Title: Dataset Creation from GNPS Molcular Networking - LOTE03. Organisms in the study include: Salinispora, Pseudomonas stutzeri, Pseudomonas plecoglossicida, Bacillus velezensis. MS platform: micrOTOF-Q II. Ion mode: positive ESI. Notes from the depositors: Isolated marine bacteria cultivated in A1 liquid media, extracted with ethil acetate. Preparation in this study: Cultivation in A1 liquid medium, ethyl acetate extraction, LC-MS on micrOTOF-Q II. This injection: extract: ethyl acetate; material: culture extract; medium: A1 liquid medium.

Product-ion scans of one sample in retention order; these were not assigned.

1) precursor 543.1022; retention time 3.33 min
major (>10%)	543.1074 / 340.0496 / 298.1147 / 297.0916 / 267.0828 / 302.1681 / 282.1121 / 318.0153 / 317.0285 / 334.9853 / 122.0704 / 495.1057 / 123.0857 / 300.1396 / 479.1357 / 283.0608 / 508.1239 / 315.0232

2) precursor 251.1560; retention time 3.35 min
minor (<10%)	91.0500 / 111.0705 / 95.0611 / 94.0414 / 99.0493 / 108.0540 / 138.0734 / 125.0209 / 114.0053 / 105.0648 / 178.1381 / 123.0430 / 109.0413 / 124.0600
major (>10%)	110.0696 / 93.0380 / 251.1546 / 107.0470

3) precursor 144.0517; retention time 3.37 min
minor (<10%)	98.0034 / 119.9977 / 100.0276 / 99.0221 / 117.1595
major (>10%)	113.0274 / 112.0186 / 126.0290 / 115.0124 / 144.0495 / 114.0219

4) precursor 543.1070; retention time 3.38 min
major (>10%)	297.1040 / 543.1042 / 317.0200 / 267.0659 / 298.1194 / 299.0786 / 319.0126 / 296.1050 / 346.0182 / 300.1537 / 479.0919 / 340.0423 / 283.0648 / 334.9892 / 427.0949 / 316.1124 / 328.1080 / 299.0356

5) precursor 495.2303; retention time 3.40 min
minor (<10%)	267.0852 / 125.0612 / 358.1273 / 95.0538 / 335.0522 / 352.0334 / 341.0558 / 100.0768 / 102.0825
major (>10%)	110.0668 / 452.0804 / 251.1477 / 317.0348 / 111.0693 / 127.0418 / 340.0262 / 93.0351 / 453.0792

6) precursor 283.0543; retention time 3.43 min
minor (<10%)	146.0507 / 264.0857 / 119.0425
major (>10%)	110.0505 / 136.0545 / 94.0346 / 96.0467 / 123.0607 / 135.0220 / 114.0300 / 151.0489 / 150.0766 / 137.0435 / 125.0767 / 108.0848 / 95.0215 / 98.0504 / 236.1049

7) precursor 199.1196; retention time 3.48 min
major (>10%)	125.0689 / 153.1032 / 107.0513 / 135.0919 / 94.0599 / 118.0654 / 97.0686 / 108.0561 / 127.0987 / 98.0675 / 154.1081 / 126.0652 / 91.0358 / 121.0703 / 109.0715 / 132.0384 / 116.0572 / 128.1177

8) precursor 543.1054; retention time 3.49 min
minor (<10%)	424.0617 / 297.1887 / 296.1132
major (>10%)	543.0984 / 317.0198 / 300.0989 / 298.1092 / 301.1194 / 340.0561 / 479.1071 / 297.0917 / 267.0663 / 541.1004 / 326.0361 / 299.0196 / 313.0620 / 302.0988 / 425.0752

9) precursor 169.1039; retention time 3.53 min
minor (<10%)	97.8950 / 97.9518 / 111.0244
major (>10%)	96.0752 / 98.0539 / 97.0702 / 108.0624 / 105.0648 / 116.0414 / 99.0628 / 113.0271 / 128.0725

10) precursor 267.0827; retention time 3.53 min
minor (<10%)	247.1240 / 96.0665
major (>10%)	107.0536 / 96.9354 / 101.0564 / 113.0126 / 115.0347 / 124.0893 / 265.0958 / 141.0765 / 108.0872 / 121.0641 / 136.0835 / 113.0621 / 109.0410

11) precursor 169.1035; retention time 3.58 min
minor (<10%)	97.9329 / 122.0793 / 111.0662 / 106.0583
major (>10%)	98.0481 / 96.0745 / 94.0622 / 108.0687 / 110.0561 / 91.0375 / 136.0847 / 100.0322 / 125.1100 / 107.0846 / 95.0551 / 137.0429

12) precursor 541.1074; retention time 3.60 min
major (>10%)	300.0941 / 317.0206 / 424.0468 / 340.0464 / 479.1062 / 442.0696 / 299.0132 / 425.0664 / 371.0786 / 326.0726 / 297.1212 / 423.0619 / 443.0536 / 285.2290 / 303.0812 / 316.0139 / 328.0721 / 295.1212

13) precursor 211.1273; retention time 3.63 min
minor (<10%)	94.0587 / 131.0784 / 152.0697 / 168.0822 / 116.0900 / 138.0813 / 137.9669
major (>10%)	98.0526 / 115.0475 / 114.0485 / 139.0540 / 140.0582 / 92.0536 / 122.0601 / 108.0775 / 99.0496 / 95.0789 / 105.0604

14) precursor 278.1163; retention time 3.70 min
minor (<10%)	262.0897 / 116.0736 / 125.0638 / 259.1166 / 262.1509 / 260.1273 / 108.0426 / 109.0664
major (>10%)	107.0487 / 113.0259 / 261.0869 / 144.0491 / 126.0339 / 258.2222 / 131.0420 / 112.0223 / 121.0270 / 149.0202

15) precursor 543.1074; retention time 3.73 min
minor (<10%)	301.0277 / 300.1230 / 481.0942
major (>10%)	317.0266 / 340.0439 / 425.0490 / 299.0253 / 479.1023 / 424.0536 / 318.0343 / 341.0434 / 442.0572 / 301.1597 / 541.1279 / 426.0600 / 427.0677 / 253.0349 / 296.0947

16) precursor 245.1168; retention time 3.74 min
minor (<10%)	126.0714 / 182.1036 / 110.0235 / 153.0953 / 109.0424 / 108.0773 / 114.0508 / 117.0530 / 97.0671 / 128.0518 / 99.0443 / 111.0499
major (>10%)	125.0683 / 181.1025 / 127.0480 / 98.0541

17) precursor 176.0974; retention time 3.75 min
minor (<10%)	147.0544
major (>10%)	115.0732 / 97.0607 / 114.0889 / 104.0410 / 94.0376 / 120.0407 / 96.0753 / 130.0624 / 98.0631 / 149.0705 / 176.0996 / 91.0257 / 106.0353 / 134.0629 / 91.0700 / 133.0453 / 152.0327

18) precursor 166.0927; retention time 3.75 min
major (>10%)	105.0548 / 133.0507 / 104.0405 / 98.0561 / 148.0786 / 118.0600 / 132.0481 / 95.0573 / 94.0569 / 124.0722 / 137.1038 / 146.0575 / 107.0517 / 110.0879 / 119.0599 / 96.0365 / 125.0917 / 108.0667

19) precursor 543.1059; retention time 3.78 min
major (>10%)	317.0261 / 479.1051 / 297.1883 / 299.1024 / 340.0410 / 299.0171 / 298.1075 / 296.0832 / 319.0318 / 425.0696 / 267.0735 / 301.1371 / 294.0492 / 342.0632 / 541.1380 / 442.0551 / 480.0902 / 253.0262

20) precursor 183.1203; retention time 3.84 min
minor (<10%)	107.0825 / 136.0830 / 137.0691 / 98.9686
major (>10%)	100.0728 / 99.0847 / 120.0856 / 97.0602 / 113.0734 / 143.0738 / 181.0914 / 127.0539 / 94.0570 / 107.0401 / 167.0813 / 95.0608 / 112.0715 / 134.0031

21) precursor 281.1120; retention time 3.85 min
minor (<10%)	113.0219 / 122.0489 / 150.0643 / 120.0787
major (>10%)	123.0707 / 121.0220 / 95.0536 / 108.0418 / 111.0476 / 91.0470 / 261.1153 / 124.0800 / 279.1756 / 120.0361 / 164.0970 / 105.0264 / 165.0721 / 169.1065

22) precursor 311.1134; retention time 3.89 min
major (>10%)	293.1596 / 107.0471 / 294.1672 / 100.0653 / 123.0779 / 144.0681 / 291.1328 / 269.0445 / 295.1545 / 267.1385 / 108.0557 / 99.0580 / 270.0250 / 111.0869 / 179.1126 / 102.0628 / 277.1011 / 113.0339

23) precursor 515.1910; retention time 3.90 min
minor (<10%)	268.0769 / 271.0865 / 400.0888 / 346.0427 / 266.9081 / 469.1216 / 274.0775 / 347.0271 / 486.1413 / 305.0760 / 427.1371 / 335.9758 / 368.0615 / 98.0531 / 273.0839
major (>10%)	269.0909 / 267.0769 / 270.0852

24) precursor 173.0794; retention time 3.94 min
minor (<10%)	146.1169
major (>10%)	102.0326 / 129.0436 / 103.0472 / 91.0445 / 113.1068 / 169.0728 / 126.0420 / 122.0488 / 111.1138 / 113.0022 / 132.0326 / 130.0544

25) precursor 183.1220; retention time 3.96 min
minor (<10%)	107.0624 / 118.0428 / 97.9734 / 167.1217 / 106.0453
major (>10%)	100.0677 / 93.0455 / 126.0435 / 122.0534 / 108.0377 / 98.9748 / 115.9505 / 155.1056

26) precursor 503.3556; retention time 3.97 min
minor (<10%)	305.2308 / 386.2386 / 257.0496 / 320.2246 / 266.1330 / 387.2399 / 297.1635 / 401.2871 / 260.0826 / 321.2098 / 392.1253 / 321.0335 / 287.0714
major (>10%)	503.3542 / 319.2427 / 385.2447 / 102.0867 / 269.0854

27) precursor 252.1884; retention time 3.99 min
minor (<10%)	146.0600 / 112.0378 / 115.0393 / 118.0647 / 120.0550 / 133.0664 / 108.0744
major (>10%)	102.0872 / 110.0668 / 100.0453 / 95.0626 / 94.0621 / 93.0341 / 124.0858 / 136.0715 / 112.0774 / 111.0675 / 123.0846

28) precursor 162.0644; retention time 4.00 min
minor (<10%)	93.0395 / 121.0505 / 102.9052
major (>10%)	105.0686 / 120.0513 / 91.0428 / 103.0473 / 102.0748 / 104.0503 / 113.0431 / 147.0957 / 144.0619 / 128.0596

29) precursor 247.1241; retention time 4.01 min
minor (<10%)	105.0658 / 94.0648
major (>10%)	99.0875 / 127.0824 / 183.1116 / 101.0699 / 138.0831 / 184.1059 / 110.1002 / 130.0656 / 103.0395 / 155.1193 / 95.0785 / 122.0528 / 112.0647 / 115.9600 / 125.0767 / 98.9716

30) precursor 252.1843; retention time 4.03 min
minor (<10%)	94.0586 / 111.0776 / 140.0713 / 109.0485 / 122.0812 / 92.0471 / 105.0581 / 120.0755 / 137.0735
major (>10%)	110.0690 / 102.0885 / 100.0699 / 95.0519 / 107.0471 / 91.0444 / 124.0799 / 112.0570 / 93.0388
